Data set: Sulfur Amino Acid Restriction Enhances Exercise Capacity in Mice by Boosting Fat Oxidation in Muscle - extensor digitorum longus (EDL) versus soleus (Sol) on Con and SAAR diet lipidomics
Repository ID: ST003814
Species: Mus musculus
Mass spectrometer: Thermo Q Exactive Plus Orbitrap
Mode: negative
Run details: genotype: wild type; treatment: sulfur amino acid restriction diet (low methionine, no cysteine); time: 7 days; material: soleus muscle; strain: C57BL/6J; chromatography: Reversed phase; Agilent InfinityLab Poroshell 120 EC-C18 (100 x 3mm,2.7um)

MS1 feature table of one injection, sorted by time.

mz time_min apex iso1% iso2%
781.586 11.81 3.9e4 - -
655.423 11.81 3.1e4 - -
298.284 11.81 3.0e4 - -
681.981 11.81 2.4e4 - -
212.911 11.81 2.3e4 - -
220.845 11.81 2.0e4 - -
552.341 11.81 2.0e4 - -
665.573 11.81 1.9e4 - -
437.400 11.81 1.7e4 - -
654.303 11.83 1.6e5 - -
433.141 11.83 3.8e4 - -
313.130 11.83 3.0e4 - -
741.618 11.83 2.6e4 - -
823.624 11.83 2.5e4 - -
263.129 11.83 2.5e4 - -
235.098 11.83 2.5e4 - -
250.055 11.83 2.3e4 - -
795.588 11.83 2.2e4 - -
241.072 11.83 2.0e4 - -
289.129 11.83 1.9e4 - -
816.572 11.83 1.9e4 - -
690.963 11.86 6.7e4 - -
915.548 11.86 6.5e4 61 -
760.294 11.86 4.0e4 - -
748.615 11.86 3.6e4 - -
763.273 11.86 3.2e4 - -
752.579 11.86 3.0e4 70 -
201.905 11.86 3.0e4 - -
339.327 11.86 2.7e4 - -
607.531 11.86 2.5e4 - -
713.585 11.86 2.5e4 - -
323.189 11.86 2.1e4 - -
369.128 11.86 1.9e4 - -
518.244 11.88 1.3e5 45 -
411.158 11.88 6.3e4 - -
204.904 11.88 5.5e4 - -
385.169 11.88 4.8e4 - -
701.585 11.88 4.5e4 49 -
357.156 11.88 2.9e4 - -
892.608 11.88 2.7e4 - -
537.251 11.88 2.5e4 - -
381.231 11.88 2.4e4 - -
275.150 11.88 2.0e4 - -
527.293 11.88 2.0e4 - -
231.124 11.88 2.0e4 - -
651.558 11.88 1.9e4 - -
473.239 11.88 1.8e4 - -
833.561 11.88 1.7e4 - -
383.317 11.91 1.6e5 26 -
771.519 11.91 5.5e4 - -
431.337 11.91 5.3e4 - -
453.169 11.91 5.0e4 - -
819.518 11.91 4.7e4 48 -
439.215 11.91 4.0e4 - -
704.560 11.91 3.2e4 - -
495.217 11.91 3.1e4 - -
580.396 11.91 2.7e4 - -
523.331 11.91 2.6e4 - -
343.213 11.91 2.2e4 - -
794.631 11.91 1.8e4 - -
467.302 11.93 7.5e4 - -
523.473 11.93 4.2e4 - -
439.380 11.93 3.9e4 - -
721.587 11.93 3.6e4 - -
845.606 11.93 1.7e4 - -
416.317 11.95 1.0e5 - -
280.958 11.95 2.4e4 - -
513.343 11.98 8.5e4 - -
377.086 11.98 7.9e4 - -
217.108 11.98 3.8e4 - -
402.301 12.00 1.3e5 - -
257.103 12.00 9.0e4 - -
213.077 12.00 8.6e4 - -
482.364 12.00 8.3e4 - -
734.310 12.00 7.0e4 - -
565.243 12.02 1.7e5 54 -
967.881 12.02 1.6e5 51 -
450.245 12.02 1.1e5 - -
493.462 12.05 1.9e5 - -
701.500 12.05 1.7e5 - -
659.453 12.05 1.6e5 - -
389.269 12.05 1.5e5 - -
387.202 12.05 8.9e4 - -
227.093 12.05 8.2e4 - -
689.558 12.05 5.7e4 - -
207.103 12.05 5.2e4 - -
664.965 12.07 1.9e5 - -
683.594 12.07 1.8e5 - -
647.476 12.07 1.6e5 - -
687.494 12.07 1.4e5 - -
299.186 12.07 1.4e5 - -
353.200 12.07 1.3e5 - -
595.530 12.07 8.7e4 - -
365.492 12.07 8.3e4 - -
277.182 12.07 7.5e4 - -
201.113 12.07 7.3e4 - -
345.155 12.07 6.4e4 - -
223.850 12.07 6.3e4 - -
445.243 12.07 5.7e4 - -
561.487 12.07 5.4e4 - -
428.135 12.07 5.3e4 - -
760.306 12.07 5.0e4 - -
707.385 12.07 4.9e4 - -
235.134 12.07 4.9e4 - -
701.609 12.07 4.8e4 - -
245.103 12.09 1.6e5 - -
835.527 12.09 1.6e5 - -
505.228 12.09 1.5e5 - -
470.183 12.09 1.4e5 - -
257.139 12.09 1.4e5 - -
259.118 12.09 1.3e5 - -
284.025 12.09 1.3e5 - -
227.129 12.09 1.2e5 - -
581.515 12.09 7.3e4 - -
211.098 12.09 7.2e4 - -
711.578 12.09 7.2e4 - -
567.240 12.09 6.4e4 - -
255.087 12.09 6.1e4 - -
641.442 12.09 5.8e4 - -
283.722 12.12 1.7e5 - -
539.504 12.12 1.6e5 - -
497.079 12.12 1.5e5 - -
729.480 12.12 1.5e5 33 -
241.108 12.12 1.2e5 - -
282.504 12.12 1.2e5 - -
224.028 12.12 1.1e5 - -
288.994 12.12 9.3e4 - -
663.968 12.12 8.9e4 - -
563.504 12.12 7.7e4 - -
201.077 12.12 5.3e4 - -
273.135 12.14 1.7e5 - -
499.076 12.14 1.3e5 - -
223.134 12.14 1.0e5 - -
351.251 12.14 9.3e4 - -
565.520 12.14 9.3e4 - -
579.535 12.14 8.2e4 - -
513.247 12.14 7.9e4 - -
509.494 12.16 1.1e5 - -
425.223 12.16 9.3e4 - -
894.206 12.16 9.2e4 - -
216.880 12.16 8.5e4 - -
459.227 12.16 8.0e4 - -
466.310 12.16 7.8e4 - -
217.003 12.16 7.1e4 - -
325.166 12.16 6.8e4 - -
655.421 12.16 4.2e4 - -
919.881 12.19 1.5e5 72 -
621.372 12.19 1.1e5 41 -
681.393 12.19 6.0e4 - -
228.205 12.19 4.3e4 - -
327.218 12.19 4.0e4 - -
719.617 12.19 3.1e4 - -
611.277 12.21 7.4e4 - -
681.616 12.21 7.3e4 33 -
451.343 12.21 6.7e4 - -
734.310 12.21 6.1e4 - -
791.638 12.21 5.4e4 - -
615.443 12.21 4.5e4 - -
758.946 12.21 4.0e4 - -
375.181 12.21 3.2e4 - -
231.979 12.21 3.1e4 - -
307.265 12.21 3.0e4 - -
269.103 12.21 3.0e4 - -
883.534 12.23 1.3e5 61 -
494.401 12.23 1.2e5 - -
269.176 12.23 3.2e4 - -
997.763 12.23 3.0e4 - -
582.416 12.23 2.5e4 - -
265.849 12.26 3.8e4 - -
749.602 12.26 3.6e4 - -
745.503 12.28 2.0e5 40 -
939.850 12.28 1.4e5 60 -
862.445 12.28 4.3e4 - -
393.299 12.28 3.9e4 - -
239.202 12.28 2.6e4 - -
769.572 12.30 1.6e5 44 -
295.264 12.30 1.0e5 - -
797.602 12.30 8.5e4 43 -
809.518 12.30 5.0e4 65 -
911.818 12.30 4.7e4 - -
860.449 12.30 4.3e4 - -
951.526 12.30 4.1e4 - -
421.204 12.30 3.8e4 - -
363.252 12.30 3.5e4 - -
813.566 12.30 3.4e4 64 -
981.769 12.30 3.2e4 - -
271.155 12.30 3.0e4 - -
314.221 12.30 2.8e4 - -
263.129 12.30 2.7e4 - -
761.301 12.30 2.7e4 - -
343.140 12.30 2.4e4 - -
337.311 12.30 2.3e4 - -
387.026 12.33 9.7e4 - -
597.564 12.33 7.5e4 47 -
790.504 12.33 6.5e4 - -
787.531 12.33 6.3e4 71 -
407.187 12.33 5.9e4 - -
967.756 12.33 5.8e4 49 -
454.265 12.33 5.4e4 - -
736.518 12.33 5.4e4 - -
